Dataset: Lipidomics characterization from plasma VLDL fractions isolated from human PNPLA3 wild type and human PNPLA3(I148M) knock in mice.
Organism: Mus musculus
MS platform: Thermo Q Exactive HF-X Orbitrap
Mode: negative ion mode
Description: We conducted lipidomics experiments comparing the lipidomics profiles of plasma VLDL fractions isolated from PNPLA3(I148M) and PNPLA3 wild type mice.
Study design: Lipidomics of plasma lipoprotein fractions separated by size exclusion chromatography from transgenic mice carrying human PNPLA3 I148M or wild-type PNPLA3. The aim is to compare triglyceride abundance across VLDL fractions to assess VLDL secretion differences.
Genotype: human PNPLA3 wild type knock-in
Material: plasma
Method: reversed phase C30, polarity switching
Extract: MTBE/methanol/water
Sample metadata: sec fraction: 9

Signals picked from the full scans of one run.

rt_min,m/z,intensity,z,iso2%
22.78,374.9072,3.4e5,-,-
22.78,537.5262,3.3e5,1,-
22.78,272.0508,3.3e5,-,-
22.78,425.4007,3.2e5,1,-
22.78,495.4793,3.2e5,1,-
22.78,355.0875,3.1e5,-,-
22.78,735.7254,2.8e5,-,-
22.78,369.1032,2.7e5,-,-
22.78,468.4513,2.4e5,-,-
22.80,279.0869,2.9e6,-,-
22.80,316.9483,2.0e6,-,-
22.80,343.0876,1.9e6,1,-
22.80,281.0839,9.4e5,-,-
22.80,263.9855,7.8e5,-,-
22.80,247.1053,7.1e5,-,-
22.80,306.9195,5.7e5,-,-
22.80,331.9731,5.1e5,-,-
22.80,353.9549,4.9e5,-,-
22.80,299.0979,4.0e5,-,-
22.80,244.0554,3.3e5,-,-
22.80,509.4946,3.2e5,1,-
22.80,621.6204,3.1e5,1,-
22.80,442.8951,2.9e5,-,-
22.80,399.9603,2.8e5,-,-
22.80,763.7566,2.5e5,1,-
22.80,565.5574,2.4e5,1,-
22.80,334.9980,2.4e5,-,-
22.80,264.9346,2.2e5,-,-
22.80,253.0890,2.2e5,-,-
22.80,378.9188,2.2e5,-,-
22.80,414.1249,2.2e5,-,-
22.81,229.0943,1.8e6,1,-
22.81,289.1158,1.8e6,-,-
22.81,746.6153,1.3e6,-,-
22.81,371.1191,7.2e5,1,-
22.81,244.1136,4.2e5,-,-
22.81,1027.8680,3.2e5,1,-
22.81,701.5857,3.2e5,-,-
22.81,333.9386,2.5e5,-,-
22.81,567.5372,2.4e5,1,-
22.81,237.0760,2.3e5,-,-
22.82,384.9359,3.4e6,1,-
22.82,293.1763,6.2e5,-,-
22.82,411.3851,2.7e5,-,-
22.82,731.6234,2.3e5,-,-
22.84,248.9015,9.1e5,-,-
22.84,457.3891,3.4e5,-,-
22.85,248.9426,3.9e5,-,-
22.85,249.0014,3.1e5,-,-
22.85,726.6461,2.8e5,-,-
22.85,455.4115,2.3e5,-,-
22.90,426.9684,4.6e6,-,-
22.93,248.9444,2.9e5,-,-
22.97,249.0424,7.5e5,-,-
22.97,427.9718,4.9e5,-,-
22.97,230.9863,3.7e5,-,-
22.99,569.5148,4.4e5,-,-
23.02,403.0932,3.3e5,-,-
23.03,597.5462,3.7e5,-,-
23.05,527.4674,2.0e6,1,-
23.08,248.8979,7.7e5,-,-
23.18,428.9640,2.6e5,-,-
23.22,249.0040,3.5e5,-,-
23.43,797.6040,2.6e5,-,-
23.44,248.9930,6.1e5,-,-
23.46,222.9693,2.9e5,-,-
23.47,212.9790,2.6e5,-,-
23.47,681.6406,2.4e5,-,-
23.49,249.0498,5.8e5,-,-
23.49,813.5993,3.6e5,-,-
23.49,542.4861,2.3e5,-,-
23.52,249.0462,8.6e5,-,-
23.52,224.9392,2.1e5,-,-
23.53,555.4987,1.7e6,-,-
23.59,500.4395,5.2e5,-,-
23.59,550.8802,2.2e5,-,-
23.60,724.6907,3.8e5,-,-
23.65,248.9426,3.1e5,-,-
23.68,506.8974,2.7e5,-,-
23.81,248.8970,5.9e5,-,-
23.84,807.7810,3.2e5,-,-
23.85,583.5303,1.5e6,-,-
23.85,554.8742,2.1e5,-,-
23.92,556.5018,7.2e5,-,-
24.01,485.4205,4.5e5,-,-
24.03,598.5489,2.3e5,-,-
24.10,212.9106,4.9e5,-,-
24.10,249.0053,4.0e5,-,-
24.10,202.9288,2.2e5,-,-
24.11,471.4048,2.7e5,-,-
24.16,249.0495,6.8e5,-,-
24.20,248.9008,8.9e5,-,-
24.26,557.8348,3.3e5,-,-
24.52,248.9402,2.8e5,-,-
24.58,513.4519,4.9e5,-,-
24.62,249.0061,3.9e5,-,-
24.62,242.1765,2.2e5,-,-
24.64,317.0824,3.0e5,-,-
24.67,249.0428,8.2e5,-,-
24.67,248.9494,2.4e5,-,-
24.67,863.8439,2.2e5,-,-
24.72,224.9402,2.3e5,-,-
24.75,584.5334,6.4e5,-,-
24.78,499.4362,1.4e6,-,-
24.80,249.0021,3.8e5,-,-
24.81,249.0460,9.3e5,-,-
24.91,249.0498,6.3e5,-,-
24.93,248.9973,3.4e5,-,-
24.94,541.4836,4.8e5,-,-
24.94,248.9495,3.2e5,-,-
24.97,249.0423,7.0e5,-,-
25.00,248.9419,3.6e5,-,-
25.00,543.0275,3.5e5,-,-
25.03,248.9007,9.7e5,-,-
25.09,249.0060,3.4e5,-,-
25.10,248.9046,7.6e5,-,-
25.12,835.8125,2.7e5,-,-
25.20,557.8341,3.5e5,-,-
25.22,248.9494,3.1e5,-,-
25.25,248.8976,7.2e5,-,-
25.25,249.0025,2.4e5,-,-
25.25,248.9391,2.2e5,-,-
25.31,229.0442,8.3e6,1,-
25.31,251.0917,5.1e5,-,-
25.31,343.1241,3.4e5,-,-
25.32,299.0978,6.4e5,-,-
25.32,367.1354,5.6e5,1,-
25.32,231.1099,3.9e5,-,-
25.32,201.0990,3.9e5,-,-
25.32,287.0988,3.5e5,-,-
25.34,329.1084,9.6e6,1,2
25.34,215.1148,4.3e6,1,-
25.34,261.1207,3.2e6,1,2
25.34,656.8866,2.8e5,-,-
25.35,299.1477,2.6e5,-,-
25.36,316.9483,2.5e6,1,-
25.36,452.9235,9.6e5,-,-
25.36,329.1583,9.2e5,1,-
25.36,427.1564,8.7e5,1,-
25.36,389.1798,6.0e5,1,-
25.36,588.8986,5.8e5,-,-
25.36,313.1633,5.4e5,-,-
25.36,359.1691,4.9e5,-,-
25.36,227.0284,4.6e5,-,-
25.36,375.1642,4.0e5,-,-
25.36,386.1300,3.2e5,-,-
25.36,443.1515,3.0e5,-,-
25.36,371.9015,2.6e5,-,-
25.36,446.9063,2.3e5,-,-
25.36,371.1689,2.2e5,-,-
25.36,430.9284,2.1e5,-,-
25.38,343.1740,8.4e5,1,-
25.38,457.1672,7.8e5,1,-
25.38,294.9538,6.2e5,1,-
25.38,362.9416,4.1e5,-,-
25.38,415.1572,3.5e5,-,-
25.38,378.9189,3.4e5,-,-
25.38,299.9193,3.1e5,-,-
25.38,303.9140,2.7e5,-,-
25.38,341.1585,2.4e5,-,-
25.38,327.1428,2.1e5,-,-
25.39,226.9660,1.0e6,1,20
25.39,242.9437,8.9e5,-,-
25.39,310.9314,4.6e5,-,-
25.41,362.8762,3.4e5,1,-
25.42,257.9394,6.4e5,-,-
25.42,254.9912,4.7e5,-,-
25.47,471.9437,3.5e5,-,-
25.57,215.8683,5.6e5,-,-
25.57,217.8653,3.6e5,-,-
25.57,205.8395,3.0e5,-,-
25.59,231.9317,2.4e6,-,-
25.59,232.9315,2.4e5,-,-
25.60,235.9262,6.3e6,-,-
25.60,248.9616,1.6e6,-,-
25.60,352.8543,1.4e6,-,-
25.60,225.8972,8.2e5,-,-
25.60,469.7817,6.7e5,-,-
25.60,500.7853,6.4e5,-,-
25.60,348.8597,6.4e5,-,-
25.60,660.7103,5.8e5,-,-
25.60,539.7878,4.4e5,-,-
25.60,207.9309,4.2e5,-,-
25.60,233.9307,3.8e5,-,-
25.60,511.7931,3.7e5,-,-
25.60,212.9107,3.3e5,-,-
25.60,303.9139,3.2e5,-,-
25.60,248.8972,3.1e5,-,-
25.60,390.8709,2.4e5,-,-
25.60,222.8782,2.4e5,-,-
25.68,249.0421,2.5e5,-,-
25.77,249.0459,3.0e5,-,-
25.78,304.9144,4.1e5,1,-
25.83,248.9043,2.7e5,-,-
25.85,235.9261,1.6e7,1,1
25.85,249.9775,5.6e6,1,-
25.85,231.9317,4.4e6,-,-
25.85,352.8542,3.3e6,-,-
25.85,225.8973,3.2e6,-,-
25.85,207.9309,1.4e6,-,-
25.85,303.9138,1.2e6,-,-
25.85,348.8597,1.2e6,-,-
25.85,233.9307,1.2e6,-,-
25.85,215.8683,1.1e6,-,-
25.85,227.8943,1.0e6,-,-
25.85,217.8654,7.3e5,-,-
25.85,232.9313,4.6e5,-,-
25.85,390.8708,3.3e5,-,-
25.85,247.9832,3.3e5,-,-
25.85,209.9266,2.5e5,-,-
25.97,249.0429,2.4e5,-,-
27.16,231.9317,1.4e6,-,-
27.16,207.9309,4.7e5,-,-
27.16,233.9307,3.8e5,-,-
27.29,248.9616,1.2e6,-,-
27.38,248.9614,1.0e6,-,-
27.52,248.9017,3.2e5,-,-
27.62,233.9309,3.5e5,-,-
27.62,236.9299,2.3e5,-,-
27.74,248.9639,4.0e5,-,-
27.84,231.9317,1.3e6,-,-
27.88,249.0491,2.6e5,-,-
28.00,248.8984,3.0e5,-,-
28.05,249.0451,3.5e5,-,-
28.09,248.9046,3.1e5,-,-
28.15,231.9317,7.3e5,-,-
28.17,248.9031,3.6e5,-,-
28.38,225.8972,6.5e5,-,-
28.38,215.8683,3.1e5,-,-
28.39,231.9317,1.2e6,-,-
28.39,352.8543,4.3e5,-,-
28.42,249.0499,2.9e5,-,-
28.51,249.0426,3.2e5,-,-
28.82,231.9317,8.2e5,-,-
28.82,225.8972,4.2e5,-,-
28.82,303.9139,2.2e5,-,-
28.84,249.0464,4.1e5,-,-
